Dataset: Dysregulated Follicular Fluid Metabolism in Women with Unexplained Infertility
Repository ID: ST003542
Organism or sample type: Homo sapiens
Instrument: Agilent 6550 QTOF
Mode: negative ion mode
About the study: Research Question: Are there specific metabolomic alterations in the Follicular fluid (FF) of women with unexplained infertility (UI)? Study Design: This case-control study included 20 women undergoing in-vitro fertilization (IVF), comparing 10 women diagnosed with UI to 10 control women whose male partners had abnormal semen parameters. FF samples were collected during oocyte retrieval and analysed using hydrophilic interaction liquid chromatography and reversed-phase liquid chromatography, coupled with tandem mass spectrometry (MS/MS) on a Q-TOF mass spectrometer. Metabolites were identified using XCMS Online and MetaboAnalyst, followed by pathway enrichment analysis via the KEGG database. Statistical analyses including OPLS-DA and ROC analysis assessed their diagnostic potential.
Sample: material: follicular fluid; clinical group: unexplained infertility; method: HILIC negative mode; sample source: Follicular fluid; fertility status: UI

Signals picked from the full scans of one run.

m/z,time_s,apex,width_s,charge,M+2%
241.0454,1279,2.9e3,21,-,-
694.9512,1279,1.3e3,18,-,-
401.1228,1279,8.7e2,14,-,-
489.1555,1279,6.7e2,14,-,-
348.8638,1280,2.0e3,29,-,-
728.9981,1280,6.7e2,14,-,-
493.3654,1282,2.0e3,33,-,-
480.9656,1282,1.5e3,10,-,-
262.9861,1282,1.2e3,12,-,-
502.2046,1282,9.9e2,43,-,-
338.9914,1282,9.3e2,43,-,-
639.0117,1282,8.2e2,24,-,-
602.9991,1282,7.9e2,25,-,-
264.9881,1282,7.7e2,35,-,-
479.3508,1286,2.6e3,39,-,-
430.9727,1286,1.6e3,12,-,-
304.9856,1286,1.4e3,21,-,-
254.9838,1286,1.2e3,20,-,-
372.9946,1286,1.0e3,41,-,-
795.0136,1286,9.9e2,16,-,-
340.9848,1286,9.8e2,18,-,-
534.9967,1286,9.4e2,12,-,-
443.1684,1286,8.6e2,10,-,-
461.1619,1286,8.5e2,57,-,-
747.0074,1286,8.4e2,34,-,-
946.0316,1286,8.4e2,35,-,-
462.9975,1286,7.7e2,19,-,-
529.2978,1288,2.5e3,23,-,-
228.9880,1288,1.4e3,68,-,-
451.3201,1288,1.4e3,29,-,-
993.0432,1288,1.1e3,34,1,-
657.0095,1288,1.1e3,24,-,-
887.0283,1288,1.0e3,80,-,-
819.0189,1288,1.0e3,64,-,-
934.0307,1288,8.8e2,25,-,-
196.9817,1291,2.5e3,20,-,-
230.9836,1291,2.4e3,29,-,-
162.9987,1291,1.4e3,58,-,-
827.0210,1291,1.1e3,64,-,-
997.0340,1291,1.1e3,70,-,-
